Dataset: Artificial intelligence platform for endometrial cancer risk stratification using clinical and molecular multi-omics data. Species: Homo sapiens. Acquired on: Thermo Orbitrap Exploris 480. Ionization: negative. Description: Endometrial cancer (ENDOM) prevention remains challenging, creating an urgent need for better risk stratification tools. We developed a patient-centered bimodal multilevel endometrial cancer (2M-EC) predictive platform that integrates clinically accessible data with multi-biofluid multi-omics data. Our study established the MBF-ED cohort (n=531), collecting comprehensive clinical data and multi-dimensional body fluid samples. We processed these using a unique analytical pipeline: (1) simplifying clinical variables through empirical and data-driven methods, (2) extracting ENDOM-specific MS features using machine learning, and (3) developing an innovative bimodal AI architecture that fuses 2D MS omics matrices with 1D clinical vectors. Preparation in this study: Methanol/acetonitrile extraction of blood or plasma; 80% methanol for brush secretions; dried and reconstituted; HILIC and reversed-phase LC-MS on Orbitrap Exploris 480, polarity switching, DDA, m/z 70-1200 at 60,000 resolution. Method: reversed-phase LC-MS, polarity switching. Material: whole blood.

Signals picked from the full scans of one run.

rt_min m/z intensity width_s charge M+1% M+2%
0.55 217.003 6.4e7 3 1 6 1
0.55 374.992 8.2e6 3 - - -
0.56 359.015 2.3e7 3 1 21 14
0.57 236.992 1.1e7 4 1 16 15
0.57 379.004 1.0e7 3 1 37 -
0.57 485.049 8.6e6 2 1 50 51
0.57 501.026 7.4e6 3 - - -
0.59 343.037 7.5e7 3 1 32 26
0.59 301.027 6.4e7 3 1 30 28
0.60 507.043 2.0e7 3 1 39 31
0.61 201.025 1.8e8 5 1 12 14
0.61 283.028 5.4e7 3 1 18 13
0.61 589.046 1.0e7 3 1 40 29
0.62 141.017 1.1e8 3 1 4 1
0.62 447.035 7.9e7 3 1 25 14
0.62 365.031 5.0e7 3 1 22 13
0.62 469.029 2.1e7 2 - - -
0.62 529.038 1.8e7 3 1 28 -
0.62 551.032 1.6e7 2 - - -
0.62 223.020 1.2e7 2 - - -
0.62 611.040 1.2e7 2 1 30 -
0.62 633.035 1.2e7 2 - - -
0.62 463.009 1.1e7 2 - - -
0.62 693.044 9.8e6 2 - - -
0.64 343.995 1.3e8 3 1 11 -
0.64 357.029 7.0e7 4 1 11 -
0.64 737.047 9.1e6 3 - - -
0.64 753.020 8.2e6 3 - - -
0.64 342.000 7.7e6 3 - - -
0.65 291.083 8.8e9 3 1 11 2
0.65 313.065 9.1e8 3 1 10 2
0.65 335.047 4.4e8 3 1 10 2
0.65 145.038 2.7e8 3 - - -
0.65 247.093 2.1e8 3 1 11 -
0.65 273.073 1.5e8 3 - - -
0.65 329.039 1.5e8 3 1 10 7
0.65 313.053 1.4e8 3 1 14 11
0.65 351.022 9.3e7 3 1 10 7
0.65 96.960 7.7e7 3 - - -
0.65 671.102 3.9e7 3 1 21 -
